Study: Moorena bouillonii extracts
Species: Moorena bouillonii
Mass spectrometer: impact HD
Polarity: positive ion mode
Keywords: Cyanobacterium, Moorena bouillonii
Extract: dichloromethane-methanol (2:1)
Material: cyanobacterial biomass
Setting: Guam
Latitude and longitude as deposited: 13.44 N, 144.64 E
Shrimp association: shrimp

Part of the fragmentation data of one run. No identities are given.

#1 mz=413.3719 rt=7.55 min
79.0236 , 7; 83.0162 , 7; 95.0542 , 10; 97.0355 , 68; 107.0582 , 6; 109.0369 , 100; 109.0717 , 7; 110.0398 , 11; 111.0882 , 6; 119.0597 , 16; 123.0524 , 11; 133.0797 , 6; 134.0437 , 6; 135.0936 , 8; 145.0780 , 11; 147.0932 , 7; 149.0741 , 5; 149.1109 , 11; 157.0774 , 6; 159.0960 , 15; 161.1113 , 7; 163.0890 , 13; 177.1033 , 8; 185.1145 , 6; 191.1278 , 6; 213.1469 , 6; 216.1631 , 5; 237.0898 , 6; 241.1835 , 8; 255.1955 , 9; 273.2095 , 5; 395.3606 , 13; 411.1960 , 6; 411.3647 , 8; 411.4311 , 7; 413.3718 , 87

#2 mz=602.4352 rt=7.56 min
90.0610 , 37; 91.0231 , 5; 97.0715 , 6; 105.0422 , 15; 107.0220 , 3; 109.0727 , 7; 117.0434 , 14; 119.0575 , 3; 131.0597 , 8; 165.1072 , 3; 173.1125 , 7; 181.0806 , 4; 182.0820 , 3; 193.0792 , 4; 201.1440 , 6; 275.1881 , 4; 276.1810 , 3; 310.3366 , 6; 311.3447 , 3; 321.1516 , 3; 323.1429 , 4; 519.4628 , 3; 521.3752 , 4; 522.3751 , 6; 526.4079 , 3; 527.4138 , 4; 562.3823 , 56; 563.3848 , 81; 564.3817 , 100; 565.3846 , 35; 566.3838 , 13; 599.3602 , 17; 599.4581 , 13; 600.3571 , 60; 600.5217 , 19; 602.4408 , 10

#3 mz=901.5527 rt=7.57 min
520.2453 , 26; 521.2464 , 10; 533.2531 , 49; 534.2553 , 14; 538.2536 , 9; 548.2809 , 15; 549.2770 , 6; 561.2463 , 7; 565.2462 , 16; 575.2639 , 9; 591.2620 , 12; 592.2651 , 37; 593.2761 , 100; 594.2770 , 33; 595.2807 , 13; 607.2565 , 7; 609.2681 , 7; 623.2839 , 8; 624.2570 , 10; 625.2656 , 41; 626.2711 , 18; 627.2741 , 7; 757.4370 , 7; 814.5098 , 13; 866.5405 , 10; 867.5485 , 12; 868.5507 , 8; 869.5250 , 58; 870.5239 , 27; 871.5325 , 14; 883.5409 , 9; 884.5445 , 12; 885.5492 , 16; 886.5583 , 7; 899.5941 , 7; 901.5518 , 80

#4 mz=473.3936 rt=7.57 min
105.0391 , 4; 109.0368 , 2; 123.0164 , 3; 157.0425 , 3; 164.0884 , 3; 177.0313 , 4; 403.4071 , 2; 418.3088 , 10; 431.3335 , 2; 470.3714 , 4; 470.4674 , 3; 471.3289 , 6; 471.4169 , 4; 471.4718 , 6; 473.3936 , 100

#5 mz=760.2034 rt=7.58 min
223.0481 , 69; 224.0462 , 12; 225.0252 , 28; 226.0308 , 9; 281.0364 , 16; 284.9969 , 33; 286.0020 , 8; 297.0712 , 21; 299.0496 , 84; 300.0500 , 24; 301.0501 , 17; 342.0121 , 7; 355.0614 , 100; 356.0616 , 37; 357.0583 , 25; 359.0203 , 16; 371.0911 , 31; 372.0880 , 10; 373.0698 , 8; 415.0336 , 8; 420.2075 , 28; 422.2080 , 7; 429.0851 , 18; 430.0830 , 15; 431.0818 , 7; 445.1148 , 7; 456.1854 , 29; 458.1806 , 14; 483.2232 , 7; 533.2603 , 7; 757.4595 , 20; 757.5562 , 26; 757.6380 , 16; 758.4688 , 12; 758.5529 , 21; 758.5933 , 15

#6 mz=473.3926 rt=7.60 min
93.0396 , 2; 105.0424 , 5; 123.0184 , 2; 163.1310 , 2; 165.1023 , 3; 171.0953 , 2; 177.0287 , 6; 179.0879 , 2; 181.0650 , 2; 197.0626 , 2; 207.0785 , 2; 236.1541 , 2; 255.1079 , 2; 402.4096 , 2; 456.4248 , 2; 470.3277 , 3; 470.3839 , 2; 470.4601 , 5; 471.3254 , 3; 471.3699 , 5; 471.4193 , 2; 471.4661 , 4; 473.3930 , 100

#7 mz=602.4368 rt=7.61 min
90.0610 , 29; 91.0229 , 10; 97.0712 , 6; 105.0424 , 11; 117.0439 , 17; 119.0602 , 12; 131.0596 , 12; 147.0958 , 5; 159.0944 , 6; 165.1060 , 6; 167.0647 , 7; 173.1126 , 8; 175.1307 , 4; 176.0846 , 4; 185.1116 , 6; 199.1397 , 6; 201.1462 , 6; 275.1889 , 18; 276.1898 , 5; 321.1516 , 4; 346.2611 , 11; 521.3801 , 8; 527.4131 , 5; 558.4393 , 4; 562.3848 , 61; 563.3854 , 84; 564.3802 , 100; 565.3829 , 44; 566.3775 , 12; 567.3833 , 6; 599.3685 , 18; 599.4729 , 26; 600.3594 , 68; 600.5292 , 22; 600.5911 , 7; 602.4333 , 16

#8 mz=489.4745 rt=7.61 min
100.0832 , 2; 105.0417 , 3; 110.0554 , 7; 114.1020 , 5; 135.0910 , 2; 142.0465 , 1; 149.1082 , 1; 151.1018 , 6; 152.1097 , 2; 164.0885 , 1; 166.1251 , 13; 167.1304 , 2; 167.9741 , 1; 198.1179 , 16; 199.1219 , 2; 200.1325 , 1; 207.1666 , 7; 208.1746 , 3; 221.1847 , 3; 268.2906 , 2; 419.3937 , 3; 420.3941 , 2; 472.4474 , 2; 486.3781 , 3; 486.4963 , 4; 487.2898 , 2; 487.3572 , 6; 487.4059 , 5; 487.4963 , 19; 489.4760 , 100

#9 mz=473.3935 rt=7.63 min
100.0820 , 3; 123.0897 , 5; 163.0909 , 3; 165.0708 , 3; 177.0299 , 29; 178.0304 , 5; 236.1465 , 5; 239.0747 , 4; 344.3137 , 5; 440.3867 , 4; 456.4128 , 6; 470.3742 , 5; 470.4621 , 10; 471.3246 , 10; 471.4385 , 4; 471.4699 , 5; 473.3925 , 100

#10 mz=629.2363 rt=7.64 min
105.0414 , 5; 109.0742 , 5; 121.0752 , 3; 123.0903 , 4; 149.1095 , 3; 163.0892 , 3; 167.9721 , 75; 168.9754 , 6; 169.9698 , 6; 189.1440 , 3; 223.0463 , 4; 285.0014 , 3; 296.3231 , 3; 299.0497 , 2; 330.2718 , 3; 353.2174 , 4; 355.0604 , 4; 364.3154 , 12; 365.3129 , 4; 372.2615 , 6; 400.2877 , 6; 401.2906 , 3; 430.2217 , 5; 462.2459 , 100; 463.2490 , 40; 464.2484 , 10; 590.3998 , 6; 591.4072 , 3; 596.3441 , 13; 596.4606 , 3; 598.3361 , 3; 626.3792 , 6; 626.4825 , 20; 626.5687 , 10; 627.4398 , 11; 627.4978 , 52

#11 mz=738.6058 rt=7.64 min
105.0418 , 7; 117.0420 , 4; 200.0883 , 15; 242.1393 , 17; 243.1416 , 5; 244.1555 , 21; 245.1535 , 5; 256.1566 , 9; 269.1234 , 4; 274.1704 , 3; 346.2296 , 5; 366.3344 , 6; 420.2040 , 7; 438.2949 , 15; 439.2912 , 5; 456.1924 , 3; 456.3070 , 67; 457.3103 , 14; 458.3166 , 3; 496.4143 , 5; 496.4491 , 12; 497.4456 , 3; 515.2415 , 6; 524.3891 , 4; 524.4446 , 100; 525.4461 , 47; 526.4520 , 9; 700.5640 , 3; 735.4577 , 6; 735.5305 , 13; 735.6124 , 20; 736.4056 , 3; 736.5117 , 11; 736.6061 , 13; 738.6036 , 16

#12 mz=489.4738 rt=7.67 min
96.0369 , 1; 105.0423 , 3; 110.0555 , 3; 111.0889 , 2; 114.1010 , 3; 121.0738 , 1; 124.0740 , 1; 142.0490 , 2; 144.1149 , 1; 149.1120 , 1; 151.1001 , 5; 161.1129 , 1; 166.1236 , 10; 167.1287 , 2; 198.1175 , 13; 199.1213 , 2; 207.0793 , 1; 207.1676 , 9; 208.1790 , 1; 221.1868 , 2; 399.2057 , 1; 407.3650 , 1; 419.3982 , 3; 421.3884 , 1; 486.4188 , 2; 486.4995 , 3; 487.3151 , 3; 487.3640 , 4; 487.4057 , 4; 487.4936 , 19; 489.4746 , 100

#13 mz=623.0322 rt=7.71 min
289.9319 , 6; 331.9457 , 8; 351.9503 , 8; 380.1734 , 9; 393.9635 , 16; 413.9712 , 9; 415.9664 , 13; 455.9832 , 14; 457.9767 , 5; 475.9887 , 18; 477.9836 , 32; 478.9862 , 5; 540.0043 , 86; 541.0076 , 8; 558.0152 , 28; 588.3991 , 12; 589.4087 , 5; 620.5001 , 4; 620.5414 , 9; 623.0316 , 100

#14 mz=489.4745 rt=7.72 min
97.0716 , 2; 105.0400 , 3; 110.0562 , 7; 114.1010 , 4; 142.0492 , 2; 151.1008 , 10; 163.0535 , 1; 165.0715 , 2; 166.1261 , 16; 179.0463 , 2; 198.1189 , 15; 199.1205 , 2; 207.0852 , 2; 207.1667 , 6; 221.1870 , 5; 416.3874 , 2; 419.3925 , 3; 446.3950 , 1; 486.4006 , 2; 486.5016 , 6; 487.3022 , 3; 487.3515 , 5; 487.4093 , 16; 487.4949 , 28; 489.4743 , 100

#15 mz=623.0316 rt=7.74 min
289.9308 , 7; 290.9150 , 4; 331.9443 , 11; 351.9510 , 10; 353.9481 , 4; 380.1717 , 11; 393.9634 , 18; 413.9717 , 16; 415.9652 , 11; 455.9825 , 18; 457.9825 , 5; 475.9898 , 18; 477.9861 , 32; 478.9871 , 5; 540.0038 , 98; 541.0067 , 12; 558.0156 , 30; 588.3993 , 15; 589.4034 , 6; 590.3956 , 5; 620.5372 , 12; 621.4775 , 5; 623.0314 , 100

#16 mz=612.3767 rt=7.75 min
95.0560 , 2; 105.0410 , 4; 121.0741 , 3; 173.1112 , 2; 205.1760 , 3; 239.0792 , 2; 255.2188 , 4; 283.2554 , 4; 355.0591 , 3; 534.3857 , 3; 540.4237 , 4; 576.3982 , 100; 577.4023 , 49; 578.3980 , 35; 579.4005 , 13; 609.4290 , 22; 609.4939 , 7; 609.5261 , 8; 610.2880 , 3; 610.4308 , 12; 610.5258 , 7; 612.3748 , 46

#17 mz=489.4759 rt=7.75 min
100.0816 , 1; 105.0419 , 2; 110.0558 , 7; 114.1024 , 2; 123.0153 , 2; 151.1005 , 10; 160.1145 , 2; 166.1269 , 10; 179.1347 , 2; 198.1182 , 14; 207.0864 , 1; 207.1687 , 12; 221.1839 , 4; 349.3202 , 2; 403.3164 , 1; 419.3983 , 3; 445.3633 , 2; 486.4077 , 2; 486.4998 , 6; 487.3511 , 5; 487.4068 , 10; 487.4924 , 18; 489.4755 , 100

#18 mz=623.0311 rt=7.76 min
269.9246 , 4; 287.9357 , 4; 289.9315 , 5; 331.9435 , 8; 333.9406 , 4; 351.9515 , 7; 353.9478 , 4; 373.9568 , 5; 380.1760 , 15; 393.9646 , 16; 413.9696 , 15; 415.9675 , 16; 455.9827 , 16; 475.9896 , 20; 477.9859 , 30; 540.0037 , 89; 541.0075 , 10; 558.0157 , 31; 559.0187 , 4; 588.3989 , 19; 589.4039 , 6; 590.4025 , 4; 620.5396 , 11; 623.0310 , 100

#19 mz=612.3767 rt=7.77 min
105.0410 , 7; 149.1088 , 2; 205.1760 , 4; 283.2483 , 3; 335.1702 , 2; 355.0574 , 2; 534.3878 , 3; 540.4183 , 4; 576.3995 , 100; 577.4003 , 37; 578.3978 , 35; 579.4039 , 10; 609.4273 , 14; 609.4838 , 5; 609.5331 , 5; 610.4432 , 8; 610.5462 , 3; 612.3757 , 32

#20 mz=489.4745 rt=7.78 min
101.0313 , 2; 110.0560 , 7; 111.0560 , 2; 114.0986 , 4; 149.1057 , 2; 151.1011 , 7; 161.1092 , 2; 166.1254 , 15; 167.1270 , 3; 179.0468 , 2; 179.1333 , 2; 181.0649 , 2; 198.1193 , 11; 207.0857 , 2; 207.1669 , 9; 208.1644 , 2; 212.1450 , 2; 221.1857 , 2; 419.3990 , 5; 445.3566 , 2; 486.3990 , 2; 486.5002 , 7; 487.3215 , 3; 487.4074 , 21; 487.4979 , 33; 489.4729 , 100

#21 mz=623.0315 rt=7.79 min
105.0406 , 4; 269.9290 , 3; 287.9348 , 4; 289.9319 , 6; 290.9149 , 5; 329.9507 , 4; 331.9449 , 12; 333.9442 , 5; 351.9501 , 9; 352.9377 , 4; 353.9467 , 5; 373.9563 , 6; 380.1761 , 21; 381.1737 , 4; 382.1736 , 6; 393.9647 , 23; 395.9606 , 7; 413.9718 , 14; 415.9669 , 16; 455.9834 , 17; 457.9791 , 7; 475.9889 , 20; 477.9848 , 36; 478.9829 , 4; 540.0039 , 84; 541.0042 , 9; 558.0168 , 32; 559.0182 , 4; 588.4003 , 20; 589.4025 , 8; 620.5399 , 11; 621.4359 , 4; 621.4932 , 4; 623.0310 , 100

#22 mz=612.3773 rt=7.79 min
105.0408 , 6; 149.1089 , 2; 205.1776 , 3; 255.2169 , 2; 283.2515 , 2; 301.2043 , 2; 335.1740 , 3; 355.0607 , 4; 357.0603 , 2; 534.3887 , 3; 540.4255 , 3; 541.4268 , 3; 576.4001 , 100; 577.4026 , 40; 578.3980 , 41; 579.3975 , 8; 580.4052 , 2; 609.4306 , 15; 609.5375 , 6; 610.4338 , 8; 610.5428 , 3; 612.3758 , 36

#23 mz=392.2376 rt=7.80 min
134.0728 , 4; 167.9724 , 100; 168.9759 , 5; 169.9686 , 7; 333.1492 , 2; 390.3063 , 5; 392.2368 , 10

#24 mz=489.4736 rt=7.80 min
96.0392 , 2; 109.0517 , 2; 110.0577 , 6; 114.0997 , 3; 142.0508 , 3; 151.0999 , 9; 166.1255 , 14; 198.1183 , 11; 199.1190 , 2; 207.1691 , 8; 221.1849 , 5; 349.3111 , 2; 419.3924 , 5; 445.3593 , 2; 486.3587 , 2; 486.4288 , 3; 486.4936 , 4; 487.3214 , 4; 487.3629 , 9; 487.4095 , 28; 487.4961 , 27; 489.4751 , 100

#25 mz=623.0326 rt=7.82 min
287.9342 , 4; 290.9173 , 4; 331.9446 , 7; 351.9533 , 7; 353.9492 , 4; 380.1733 , 22; 381.1767 , 6; 382.1738 , 4; 393.9642 , 16; 413.9718 , 10; 415.9661 , 10; 455.9836 , 14; 457.9867 , 5; 475.9898 , 17; 477.9873 , 28; 540.0052 , 73; 541.0075 , 10; 558.0168 , 27; 559.0168 , 4; 588.4001 , 23; 589.4037 , 7; 590.3999 , 4; 620.5377 , 12; 623.0327 , 100

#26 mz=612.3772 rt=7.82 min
105.0414 , 3; 205.1765 , 2; 239.0793 , 3; 283.2537 , 3; 284.9965 , 3; 299.0514 , 2; 355.0611 , 7; 534.3887 , 3; 540.4197 , 4; 576.3989 , 100; 577.4025 , 41; 578.3975 , 38; 579.3989 , 8; 609.4266 , 11; 609.5268 , 4; 610.4360 , 6; 610.4909 , 4; 610.5501 , 5; 612.3759 , 37

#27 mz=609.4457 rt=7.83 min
105.0400 , 8; 239.0816 , 3; 283.2497 , 4; 284.9987 , 4; 299.0502 , 2; 355.0617 , 7; 356.0656 , 3; 534.3932 , 4; 576.3992 , 100; 577.4049 , 22; 578.3975 , 11; 606.4416 , 2; 606.5168 , 26; 607.2951 , 2; 607.5245 , 13

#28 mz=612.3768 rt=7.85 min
105.0410 , 7; 149.1096 , 2; 205.1770 , 4; 221.0670 , 2; 239.0793 , 4; 255.2146 , 2; 283.2486 , 2; 284.9979 , 3; 299.0505 , 4; 335.1765 , 2; 355.0594 , 8; 356.0629 , 2; 357.0560 , 3; 362.2480 , 2; 534.3885 , 4; 540.4279 , 3; 541.4222 , 2; 576.3986 , 100; 577.4041 , 36; 578.3972 , 38; 579.3990 , 10; 609.4272 , 9; 609.4963 , 5; 609.5346 , 5; 610.4332 , 3; 610.4968 , 4; 610.5372 , 3; 612.3763 , 39

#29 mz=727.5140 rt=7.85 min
105.0441 , 1; 149.1091 , 1; 197.0613 , 1; 237.0655 , 7; 238.0662 , 1; 295.1422 , 1; 364.3104 , 2; 402.2955 , 2; 407.2102 , 1; 416.1319 , 1; 438.2171 , 9; 439.2275 , 3; 440.2180 , 3; 474.1996 , 2; 476.1901 , 2; 555.4424 , 3; 556.4377 , 1; 592.4381 , 2; 641.4785 , 26; 642.4758 , 13; 643.4822 , 3; 685.4388 , 6; 686.4308 , 3; 686.5662 , 1; 688.4932 , 3; 689.5004 , 1; 690.5040 , 3; 724.4727 , 3; 724.5565 , 4; 724.5985 , 5; 725.4136 , 2; 725.4613 , 3; 725.5146 , 3; 725.5792 , 5; 725.7780 , 1; 727.5144 , 100

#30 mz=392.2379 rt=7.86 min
167.9728 , 100; 168.9741 , 11; 169.9676 , 9; 389.2982 , 2; 390.2257 , 2; 390.3023 , 8; 392.2374 , 18
